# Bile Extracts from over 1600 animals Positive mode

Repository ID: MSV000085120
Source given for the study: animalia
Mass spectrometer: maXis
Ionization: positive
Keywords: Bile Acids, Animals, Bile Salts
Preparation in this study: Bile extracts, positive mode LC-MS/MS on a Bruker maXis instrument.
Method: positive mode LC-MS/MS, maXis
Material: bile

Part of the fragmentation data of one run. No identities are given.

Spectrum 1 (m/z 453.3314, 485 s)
240.272 ... 25
264.268 ... 98
280.303 ... 33
294.275 ... 24
294.315 ... 87
295.311 ... 31
308.329 ... 56
338.305 ... 16
340.204 ... 19
340.319 ... 286
340.364 ... 17
341.240 ... 30
341.324 ... 29
354.333 ... 78
355.330 ... 23
451.285 ... 27
451.353 ... 29
453.333 ... 999

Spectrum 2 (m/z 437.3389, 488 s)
181.086 ... 45
435.321 ... 999
437.333 ... 820

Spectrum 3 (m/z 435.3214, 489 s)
113.002 ... 43
120.071 ... 22
152.075 ... 23
155.117 ... 24
166.049 ... 21
167.130 ... 29
169.040 ... 27
183.075 ... 22
235.178 ... 21
264.268 ... 36
293.219 ... 22
302.252 ... 22
433.333 ... 52
435.322 ... 999

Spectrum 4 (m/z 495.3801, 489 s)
123.120 ... 72
184.060 ... 63
203.068 ... 141
334.343 ... 197
335.355 ... 61
361.315 ... 50
362.303 ... 54
380.344 ... 302
381.342 ... 127
382.371 ... 145
395.372 ... 51
447.280 ... 182
448.292 ... 72
462.307 ... 65
463.272 ... 67
463.310 ... 117
493.309 ... 197
495.379 ... 999

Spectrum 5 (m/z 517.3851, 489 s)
147.067 ... 67
149.098 ... 57
163.151 ... 82
173.131 ... 58
201.161 ... 57
225.109 ... 68
370.347 ... 88
422.478 ... 111
451.325 ... 71
484.290 ... 58
502.427 ... 65
514.355 ... 58
514.525 ... 234
515.323 ... 83
515.392 ... 160
515.438 ... 95
515.512 ... 140
517.383 ... 999

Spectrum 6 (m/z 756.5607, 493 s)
153.133 ... 30
163.072 ... 31
184.077 ... 180
220.967 ... 23
226.951 ... 31
264.266 ... 34
327.195 ... 24
394.184 ... 25
401.184 ... 26
413.256 ... 44
451.330 ... 39
576.505 ... 61
625.336 ... 45
687.517 ... 25
698.536 ... 29
753.487 ... 26
754.553 ... 30
756.567 ... 999

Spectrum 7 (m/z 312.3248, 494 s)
102.084 ... 71
123.118 ... 56
144.136 ... 68
228.231 ... 67
271.250 ... 71
272.276 ... 53
312.322 ... 999

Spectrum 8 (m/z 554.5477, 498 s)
95.089 ... 111
252.266 ... 111
262.254 ... 153
263.226 ... 112
264.265 ... 85
268.260 ... 138
270.281 ... 251
280.261 ... 545
281.259 ... 84
282.279 ... 994
283.277 ... 167
296.298 ... 126
298.266 ... 163
298.305 ... 284
299.304 ... 78
300.287 ... 999
301.295 ... 172
336.360 ... 87

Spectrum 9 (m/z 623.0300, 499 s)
289.942 ... 90
331.956 ... 79
351.953 ... 83
353.948 ... 103
393.969 ... 211
413.962 ... 126
415.973 ... 117
455.984 ... 214
457.966 ... 73
475.991 ... 161
477.984 ... 330
540.003 ... 999
541.006 ... 189
558.013 ... 229
620.521 ... 73
620.567 ... 125
621.471 ... 87
623.024 ... 674

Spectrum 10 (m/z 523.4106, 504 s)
119.082 ... 32
168.071 ... 28
225.025 ... 30
282.275 ... 46
320.336 ... 30
430.366 ... 37
444.347 ... 28
463.360 ... 30
485.349 ... 95
505.327 ... 67
505.364 ... 73
505.406 ... 142
506.394 ... 52
507.398 ... 46
520.393 ... 37
521.381 ... 76
521.403 ... 74
523.411 ... 999

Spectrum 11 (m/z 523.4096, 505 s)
139.020 ... 21
139.083 ... 22
142.936 ... 25
209.096 ... 24
224.107 ... 38
227.016 ... 22
284.272 ... 24
299.060 ... 23
352.307 ... 27
408.378 ... 42
485.364 ... 41
504.422 ... 24
505.341 ... 34
505.399 ... 129
506.406 ... 60
521.390 ... 91
521.506 ... 37
523.411 ... 999

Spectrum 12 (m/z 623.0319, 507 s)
125.988 ... 90
269.937 ... 88
289.940 ... 89
331.948 ... 209
333.944 ... 102
351.958 ... 127
393.972 ... 343
413.977 ... 204
415.969 ... 183
455.942 ... 77
455.980 ... 240
475.991 ... 289
477.986 ... 354
539.997 ... 991
541.009 ... 167
558.019 ... 386
621.413 ... 79
623.032 ... 999

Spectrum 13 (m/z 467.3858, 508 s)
111.121 ... 154
240.270 ... 120
294.316 ... 430
295.310 ... 113
308.330 ... 367
309.288 ... 84
309.332 ... 160
322.350 ... 102
336.359 ... 99
354.282 ... 115
354.333 ... 483
355.344 ... 285
368.350 ... 999
369.354 ... 251
464.339 ... 83
465.293 ... 86
465.348 ... 170
465.389 ... 117

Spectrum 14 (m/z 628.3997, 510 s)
126.056 ... 168
127.059 ... 61
138.055 ... 159
144.066 ... 289
168.065 ... 79
186.076 ... 409
204.085 ... 460
252.263 ... 109
264.266 ... 999
265.268 ... 251
282.273 ... 158
283.285 ... 67
349.237 ... 98
357.274 ... 100
548.541 ... 225
549.539 ... 128
626.410 ... 82
626.476 ... 70

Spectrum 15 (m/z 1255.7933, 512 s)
126.052 ... 45
144.066 ... 56
186.074 ... 143
204.087 ... 999
205.088 ... 50
264.270 ... 215
265.277 ... 52
366.137 ... 74
530.530 ... 98
531.532 ... 48
548.539 ... 610
549.543 ... 202
550.523 ... 44
566.550 ... 62
710.591 ... 115
872.634 ... 42

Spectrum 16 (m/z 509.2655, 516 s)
142.939 ... 999
236.217 ... 46
256.256 ... 45
262.248 ... 49
264.268 ... 78
304.303 ... 40
334.339 ... 151
335.340 ... 57
394.366 ... 197
395.356 ... 40
396.395 ... 46
507.384 ... 44

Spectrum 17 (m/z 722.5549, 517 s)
124.994 ... 22
184.073 ... 519
185.075 ... 56
542.495 ... 34
653.411 ... 53
722.553 ... 999

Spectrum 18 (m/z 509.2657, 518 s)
142.940 ... 999
160.954 ... 43
236.231 ... 85
264.270 ... 58
334.347 ... 217
335.347 ... 62
394.366 ... 225
395.374 ... 85

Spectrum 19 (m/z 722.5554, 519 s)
184.074 ... 999
653.401 ... 41
722.554 ... 848

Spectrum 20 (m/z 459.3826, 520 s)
151.077 ... 109
165.091 ... 405
166.096 ... 87
175.079 ... 172
175.118 ... 76
176.081 ... 91
177.091 ... 290
188.086 ... 112
189.093 ... 311
191.105 ... 125
203.106 ... 999
204.103 ... 82
217.123 ... 196
231.131 ... 113
235.118 ... 120
427.349 ... 77
457.335 ... 87
459.382 ... 93

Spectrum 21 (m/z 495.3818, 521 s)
233.084 ... 52
250.257 ... 59
290.190 ... 50
320.329 ... 183
322.334 ... 73
334.339 ... 91
336.353 ... 101
380.345 ... 101
381.367 ... 78
382.367 ... 169
383.362 ... 118
394.365 ... 138
395.362 ... 66
396.368 ... 76
396.391 ... 84
493.271 ... 41
493.366 ... 54
495.380 ... 999

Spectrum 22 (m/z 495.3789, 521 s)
320.307 ... 59
320.335 ... 78
321.333 ... 42
322.347 ... 78
323.340 ... 56
334.342 ... 112
336.360 ... 138
337.375 ... 40
380.334 ... 59
381.355 ... 44
382.284 ... 50
382.358 ... 235
383.360 ... 42
394.364 ... 143
395.374 ... 65
396.385 ... 82
493.409 ... 99
495.381 ... 999

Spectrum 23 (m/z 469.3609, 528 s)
119.088 ... 18
184.103 ... 17
187.085 ... 99
189.018 ... 104
190.020 ... 21
214.149 ... 18
295.315 ... 19
329.169 ... 118
330.170 ... 41
331.191 ... 17
343.226 ... 19
354.299 ... 17
354.338 ... 31
368.347 ... 33
406.307 ... 18
453.361 ... 36
455.363 ... 22
469.356 ... 999

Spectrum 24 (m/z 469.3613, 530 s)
136.108 ... 28
187.085 ... 45
189.018 ... 150
190.015 ... 47
329.123 ... 62
329.171 ... 282
330.169 ... 28
331.185 ... 27
347.178 ... 34
370.362 ... 35
424.382 ... 33
453.382 ... 28
454.348 ... 38
469.363 ... 999

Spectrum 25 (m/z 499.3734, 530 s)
151.113 ... 68
158.968 ... 129
191.060 ... 132
202.079 ... 60
219.101 ... 54
226.952 ... 98
322.344 ... 62
337.370 ... 59
397.368 ... 54
429.313 ... 122
429.345 ... 104
463.324 ... 54
467.318 ... 64
468.347 ... 75
496.390 ... 73
497.358 ... 114
497.393 ... 190
499.371 ... 999

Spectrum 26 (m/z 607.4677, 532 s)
165.089 ... 47
184.064 ... 39
320.316 ... 48
334.353 ... 43
336.362 ... 107
337.362 ... 56
349.233 ... 55
350.379 ... 195
449.446 ... 38
469.316 ... 54
469.363 ... 96
470.395 ... 52
589.458 ... 38
590.424 ... 47
590.457 ... 49
605.417 ... 84
605.465 ... 175
607.472 ... 999

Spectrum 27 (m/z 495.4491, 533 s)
322.343 ... 455
323.349 ... 108
336.358 ... 435
337.365 ... 67
382.358 ... 58
396.310 ... 79
396.379 ... 999
397.379 ... 236
495.450 ... 70

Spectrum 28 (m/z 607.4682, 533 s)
104.110 ... 26
165.085 ... 57
184.075 ... 65
320.341 ... 24
334.344 ... 84
335.350 ... 37
336.354 ... 58
349.217 ... 39
350.378 ... 42
449.431 ... 37
469.330 ... 30
469.360 ... 28
589.419 ... 26
589.460 ... 34
604.464 ... 30
605.410 ... 67
605.487 ... 112
607.468 ... 999

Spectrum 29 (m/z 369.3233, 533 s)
105.065 ... 36
109.105 ... 39
119.086 ... 68
135.113 ... 74
147.115 ... 87
149.121 ... 36
149.146 ... 30
158.086 ... 37
159.118 ... 42
161.129 ... 58
170.092 ... 34
171.084 ... 44
173.134 ... 50
184.886 ... 44
201.167 ... 32
367.282 ... 34
367.334 ... 70
369.322 ... 999

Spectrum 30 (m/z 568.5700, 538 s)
129.067 ... 131
158.960 ... 200
184.076 ... 126
226.929 ... 254
226.948 ... 328
264.272 ... 241
270.284 ... 159
271.278 ... 125
282.279 ... 999
283.285 ... 300
284.282 ... 169
300.288 ... 921
301.292 ... 168
312.324 ... 311
313.329 ... 140
422.355 ... 141
566.470 ... 185
566.555 ... 329

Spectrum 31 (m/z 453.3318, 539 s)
121.097 ... 57
129.985 ... 44
133.968 ... 50
140.110 ... 46
158.959 ... 54
184.890 ... 49
187.038 ... 999
188.044 ... 100
190.088 ... 182
274.917 ... 42
299.029 ... 46
350.348 ... 58
383.243 ... 47
395.339 ... 116
450.409 ... 50
451.348 ... 44

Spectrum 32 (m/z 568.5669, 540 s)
156.070 ... 86
158.962 ... 191
226.949 ... 134
252.267 ... 70
252.878 ... 64
262.250 ... 65
264.265 ... 296
265.281 ... 70
270.276 ... 79
282.275 ... 257
283.275 ... 140
284.290 ... 109
300.286 ... 500
301.291 ... 118
312.328 ... 117
566.511 ... 86
566.569 ... 147
568.573 ... 999

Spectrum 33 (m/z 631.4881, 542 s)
158.966 ... 66
161.128 ... 73
226.943 ... 84
238.191 ... 81
243.202 ... 54
247.173 ... 56
335.221 ... 327
349.222 ... 115
357.101 ... 57
564.491 ... 54
576.471 ... 75
576.504 ... 119
628.484 ... 63
628.590 ... 64
629.410 ... 71
629.501 ... 177
629.567 ... 65
631.484 ... 999

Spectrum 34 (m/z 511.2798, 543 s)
142.939 ... 999
160.946 ... 46
336.358 ... 139
396.382 ... 266
397.384 ... 98

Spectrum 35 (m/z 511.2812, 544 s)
142.940 ... 999
256.269 ... 44
336.364 ... 169
337.360 ... 42
396.383 ... 227
397.395 ... 64

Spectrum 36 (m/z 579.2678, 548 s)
142.940 ... 260
164.922 ... 999
166.916 ... 45
264.275 ... 53
282.273 ... 49
576.459 ... 117
577.465 ... 94

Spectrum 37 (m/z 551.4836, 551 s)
107.089 ... 79
109.103 ... 42
121.106 ... 51
123.113 ... 41
142.897 ... 64
142.939 ... 999
149.137 ... 48
160.944 ... 47
161.130 ... 73
187.145 ... 49
235.213 ... 41
250.253 ... 202
252.269 ... 187
262.249 ... 54
264.265 ... 394
265.273 ... 66
283.287 ... 49

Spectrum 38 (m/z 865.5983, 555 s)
121.104 ... 46
243.068 ... 40
257.088 ... 40
441.231 ... 34
453.233 ... 64
493.291 ... 35
494.468 ... 40
531.411 ... 43
562.324 ... 38
713.480 ... 36
796.606 ... 56
797.589 ... 51
833.566 ... 38
835.598 ... 75
862.626 ... 33
863.476 ... 33
863.577 ... 112
865.599 ... 999

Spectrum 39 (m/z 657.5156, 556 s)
153.144 ... 88
161.131 ... 71
165.092 ... 795
181.105 ... 125
181.133 ... 748
182.139 ... 104
209.118 ... 72
217.188 ... 58
227.138 ... 999
228.139 ... 102
333.211 ... 62
333.240 ... 78
349.227 ... 123
355.247 ... 53
591.477 ... 137
592.493 ... 54
655.505 ... 117
657.519 ... 917

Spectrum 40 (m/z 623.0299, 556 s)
142.938 ... 186
164.925 ... 637
261.146 ... 112
449.446 ... 100
455.973 ... 175
475.991 ... 113
477.986 ... 277
539.957 ... 168
540.005 ... 635
541.001 ... 130
558.028 ... 167
619.530 ... 151
620.445 ... 150
620.480 ... 197
620.522 ... 171
621.425 ... 205
621.486 ... 391
623.034 ... 999

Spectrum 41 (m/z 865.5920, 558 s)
192.053 ... 31
232.138 ... 42
243.060 ... 68
373.154 ... 34
413.330 ... 34
425.237 ... 44
589.348 ... 38
697.506 ... 31
781.535 ... 34
796.627 ... 180
797.636 ... 117
833.541 ... 41
835.584 ... 41
847.658 ... 35
862.477 ... 35
863.510 ... 39
863.572 ... 220
865.595 ... 999

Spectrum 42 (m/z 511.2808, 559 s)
142.905 ... 70
142.939 ... 999
147.121 ... 69
187.031 ... 172
216.077 ... 106
283.257 ... 64
336.362 ... 81
396.344 ... 46
438.341 ... 316
439.349 ... 90
453.311 ... 74
453.347 ... 76
468.333 ... 81
469.375 ... 54
482.370 ... 198
483.290 ... 47
483.377 ... 379
484.391 ... 84

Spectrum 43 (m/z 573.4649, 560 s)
95.076 ... 56
123.119 ... 58
131.065 ... 63
144.087 ... 96
149.060 ... 56
164.928 ... 88
224.188 ... 71
321.214 ... 69
429.358 ... 73
439.341 ... 78
552.542 ... 71
557.505 ... 90
570.508 ... 66
570.568 ... 147
571.368 ... 60
571.436 ... 245
571.565 ... 71
573.462 ... 999

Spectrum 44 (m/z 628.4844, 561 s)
199.110 ... 66
560.403 ... 69
560.501 ... 999
561.501 ... 352
562.508 ... 75

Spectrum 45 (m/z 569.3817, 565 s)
142.942 ... 135
164.876 ... 56
164.923 ... 284
166.928 ... 53
264.258 ... 77
265.270 ... 170
282.284 ... 77
287.090 ... 604
288.094 ... 194
302.105 ... 64
345.129 ... 60
452.350 ... 127
457.251 ... 81
550.500 ... 61
553.391 ... 999
554.302 ... 57
554.390 ... 282
555.339 ... 91

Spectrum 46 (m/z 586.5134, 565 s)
117.070 ... 60
124.077 ... 30
161.020 ... 32
164.913 ... 54
177.147 ... 32
181.088 ... 35
264.273 ... 41
265.270 ... 36
280.295 ... 30
424.383 ... 37
444.431 ... 35
556.425 ... 58
583.347 ... 38
583.479 ... 71
583.598 ... 38
584.404 ... 32
584.494 ... 54
586.508 ... 999

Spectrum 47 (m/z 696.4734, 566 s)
142.939 ... 58
164.921 ... 51
214.066 ... 51
243.058 ... 106
332.272 ... 64
438.390 ... 47
560.423 ... 106
560.493 ... 999
561.403 ... 46
561.439 ... 87
561.500 ... 429
562.486 ... 61
562.517 ... 151
596.374 ... 57
625.463 ... 49
693.553 ... 61
693.607 ... 47
694.507 ... 84

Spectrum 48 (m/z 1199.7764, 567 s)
563.222 ... 34
899.482 ... 44
1197.707 ... 39
1197.773 ... 52
1199.786 ... 999

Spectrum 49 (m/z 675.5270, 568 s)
142.943 ... 51
163.113 ... 78
164.917 ... 70
165.088 ... 87
319.169 ... 53
376.305 ... 80
560.511 ... 80
606.532 ... 114
607.499 ... 70
607.555 ... 58
672.506 ... 156
672.562 ... 103
672.624 ... 165
673.389 ... 72
673.482 ... 185
673.525 ... 265
673.629 ... 109
675.531 ... 999

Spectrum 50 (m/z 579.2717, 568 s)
135.000 ... 64
142.913 ... 72
142.939 ... 234
164.893 ... 116
164.922 ... 999
165.094 ... 179
166.934 ... 62
197.180 ... 67
408.354 ... 96
417.362 ... 61
469.363 ... 62
524.482 ... 62
541.503 ... 165
559.517 ... 221
560.518 ... 89
576.486 ... 120
577.440 ... 140
577.480 ... 144

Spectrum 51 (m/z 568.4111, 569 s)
121.106 ... 93
142.939 ... 530
164.912 ... 208
202.152 ... 75
264.265 ... 226
265.266 ... 180
284.262 ... 69
287.044 ... 109
287.089 ... 778
288.091 ... 176
296.263 ... 69
302.115 ... 67
553.380 ... 999
554.397 ... 765
555.384 ... 104
566.427 ... 73
566.552 ... 91
568.406 ... 874

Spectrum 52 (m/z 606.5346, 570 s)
106.075 ... 87
107.079 ... 67
142.941 ... 250
182.098 ... 79
200.139 ... 76
269.004 ... 55
308.212 ... 77
450.358 ... 55
539.346 ... 118
539.440 ... 819
540.439 ... 347
568.405 ... 187
569.405 ... 67
587.532 ... 56
603.491 ... 194
604.416 ... 58
604.524 ... 533
606.529 ... 999

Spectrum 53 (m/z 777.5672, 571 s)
147.035 ... 101
149.135 ... 79
164.921 ... 120
331.208 ... 87
332.114 ... 70
332.197 ... 306
333.186 ... 101
378.934 ... 65
468.323 ... 61
469.338 ... 90
599.500 ... 62
606.491 ... 78
606.540 ... 67
773.541 ... 71
774.594 ... 157
775.550 ... 141
775.600 ... 172
777.570 ... 999

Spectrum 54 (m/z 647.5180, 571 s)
109.078 ... 68
142.939 ... 245
164.887 ... 111
164.921 ... 999
166.921 ... 119
232.909 ... 204
234.906 ... 63
264.265 ... 112
351.249 ... 318
352.243 ... 64
513.419 ... 61
560.496 ... 147
644.445 ... 121
644.513 ... 113
645.416 ... 158
645.510 ... 361
645.574 ... 149
647.519 ... 662

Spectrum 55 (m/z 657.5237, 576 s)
108.095 ... 55
144.083 ... 52
146.055 ... 57
154.096 ... 68
164.920 ... 170
205.194 ... 58
232.909 ... 169
240.276 ... 55
269.189 ... 54
431.377 ... 56
453.155 ... 54
586.526 ... 89
587.486 ... 79
587.522 ... 83
588.529 ... 221
655.367 ... 56
655.496 ... 131
657.523 ... 999

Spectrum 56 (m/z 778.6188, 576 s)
149.097 ... 89
158.966 ... 183
164.922 ... 189
226.959 ... 128
232.909 ... 75
235.127 ... 76
264.170 ... 66
327.136 ... 66
574.523 ... 66
575.493 ... 68
714.559 ... 67
758.624 ... 100
774.553 ... 82
775.569 ... 146
775.648 ... 110
776.569 ... 65
776.656 ... 84
778.615 ... 999

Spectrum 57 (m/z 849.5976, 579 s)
158.964 ... 62
164.919 ... 36
226.952 ... 60
227.948 ... 31
231.071 ... 36
232.909 ... 50
300.887 ... 42
775.567 ... 37
778.600 ... 53
779.610 ... 27
789.552 ... 30
817.578 ... 56
818.574 ... 55
831.568 ... 34
832.601 ... 28
846.656 ... 35
847.577 ... 162
849.601 ... 999

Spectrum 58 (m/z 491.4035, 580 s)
97.070 ... 49
156.940 ... 49
191.926 ... 44
263.198 ... 48
491.401 ... 999

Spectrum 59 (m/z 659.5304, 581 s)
164.920 ... 57
232.903 ... 83
325.129 ... 32
491.406 ... 29
588.495 ... 48
589.520 ... 51
589.556 ... 43
591.436 ... 36
591.496 ... 34
598.490 ... 29
641.526 ... 71
642.517 ... 53
655.559 ... 32
656.506 ... 55
656.540 ... 99
657.428 ... 48
657.511 ... 215
659.537 ... 999

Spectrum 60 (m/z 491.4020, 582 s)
95.085 ... 56
131.009 ... 55
218.914 ... 57
222.049 ... 56
456.381 ... 56
488.484 ... 61
491.399 ... 999

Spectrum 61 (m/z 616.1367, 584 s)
167.056 ... 115
169.049 ... 56
239.092 ... 109
240.094 ... 77
241.086 ... 60
285.011 ... 57
287.010 ... 73
288.014 ... 60
299.060 ... 91
300.055 ... 73
301.058 ... 115
302.056 ... 80
356.067 ... 99
357.070 ... 147
358.065 ... 150
359.066 ... 81
420.992 ... 66
616.137 ... 999

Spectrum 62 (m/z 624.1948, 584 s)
142.940 ... 95
226.954 ... 46
264.262 ... 63
282.285 ... 43
393.967 ... 90
413.975 ... 58
418.990 ... 49
455.993 ... 41
477.977 ... 84
540.006 ... 133
558.027 ... 68
560.492 ... 52
621.929 ... 125
622.029 ... 999

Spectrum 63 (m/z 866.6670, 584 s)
158.968 ... 36
164.930 ... 31
175.003 ... 27
226.949 ... 58
232.908 ... 41
337.235 ... 27
420.269 ... 24
605.413 ... 25
608.496 ... 24
659.539 ... 25
729.649 ... 24
833.552 ... 25
848.522 ... 25
862.570 ... 39
863.524 ... 39
863.602 ... 31
864.615 ... 45
866.673 ... 999

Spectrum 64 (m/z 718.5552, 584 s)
142.934 ... 56
164.922 ... 91
232.909 ... 68
463.338 ... 51
650.567 ... 999
651.440 ... 64
651.574 ... 441
652.567 ... 154
659.527 ... 43
715.543 ... 68
716.605 ... 56
718.548 ... 74

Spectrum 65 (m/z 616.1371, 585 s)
167.056 ... 236
239.094 ... 199
240.095 ... 131
241.094 ... 234
287.003 ... 154
288.002 ... 109
299.057 ... 90
301.051 ... 191
302.064 ... 148
356.071 ... 189
357.068 ... 352
358.065 ... 384
375.077 ... 111
419.760 ... 121
613.566 ... 161
614.549 ... 113
614.593 ... 118
616.144 ... 999

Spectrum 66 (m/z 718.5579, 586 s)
164.922 ... 75
551.308 ... 51
650.449 ... 70
650.568 ... 999
651.571 ... 349
652.560 ... 100
715.541 ... 79
716.528 ... 59
716.583 ... 52
716.626 ... 48

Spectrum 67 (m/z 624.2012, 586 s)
142.939 ... 206
268.305 ... 45
292.248 ... 51
329.969 ... 59
331.955 ... 45
356.068 ... 43
393.950 ... 42
393.978 ... 78
413.963 ... 57
455.988 ... 77
477.986 ... 124
539.984 ... 91
540.024 ... 94
540.998 ... 59
557.992 ... 58
558.024 ... 90
622.025 ... 999
622.598 ... 47

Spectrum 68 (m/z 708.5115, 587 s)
439.206 ... 173
440.198 ... 133
495.181 ... 145
495.267 ... 999
496.266 ... 292
551.236 ... 139
551.318 ... 703
552.257 ... 113
552.294 ... 113
552.331 ... 230
607.389 ... 754
608.392 ... 291
609.371 ... 98
650.531 ... 139
663.379 ... 181
663.454 ... 400
664.453 ... 256
706.548 ... 112

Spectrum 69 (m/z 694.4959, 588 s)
216.924 ... 52
439.147 ... 50
439.204 ... 112
440.207 ... 77
495.265 ... 999
496.267 ... 248
551.245 ... 121
551.326 ... 915
552.285 ... 83
552.332 ... 379
553.323 ... 79
607.258 ... 49
607.392 ... 615
608.384 ... 277
609.371 ... 54
663.455 ... 336
664.454 ... 184
665.478 ... 58

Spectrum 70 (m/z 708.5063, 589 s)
262.084 ... 80
383.149 ... 90
439.217 ... 107
440.224 ... 100
495.259 ... 999
496.211 ... 109
496.264 ... 220
551.325 ... 718
552.325 ... 240
553.347 ... 134
574.516 ... 116
607.390 ... 500
608.399 ... 345
609.392 ... 125
650.557 ... 105
663.455 ... 250
664.461 ... 104
706.597 ... 143

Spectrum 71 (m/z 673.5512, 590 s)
109.108 ... 63
142.936 ... 83
164.921 ... 199
165.085 ... 72
166.057 ... 54
170.082 ... 58
205.161 ... 58
208.140 ... 70
241.157 ... 107
362.316 ... 53
467.388 ... 139
498.423 ... 96
560.511 ... 64
606.542 ... 321
607.534 ... 70
670.627 ... 64
671.539 ... 248
673.557 ... 999

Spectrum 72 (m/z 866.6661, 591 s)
200.149 ... 56
201.153 ... 63
207.101 ... 42
226.953 ... 50
282.248 ... 47
460.847 ... 44
559.510 ... 54
632.560 ... 51
731.555 ... 42
791.570 ... 45
835.540 ... 54
863.500 ... 45
863.576 ... 90
866.670 ... 999

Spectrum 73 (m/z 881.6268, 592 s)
158.969 ... 75
226.947 ... 122
301.209 ... 43
336.208 ... 53
451.213 ... 46
526.297 ... 43
676.592 ... 45
681.496 ... 45
807.589 ... 55
808.594 ... 50
810.641 ... 46
824.569 ... 70
824.672 ... 104
849.605 ... 56
849.647 ... 73
879.663 ... 90
879.745 ... 77
881.625 ... 999

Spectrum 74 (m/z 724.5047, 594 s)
588.530 ... 692
589.534 ... 309
590.536 ... 46
685.431 ... 999
686.436 ... 361
687.435 ... 50
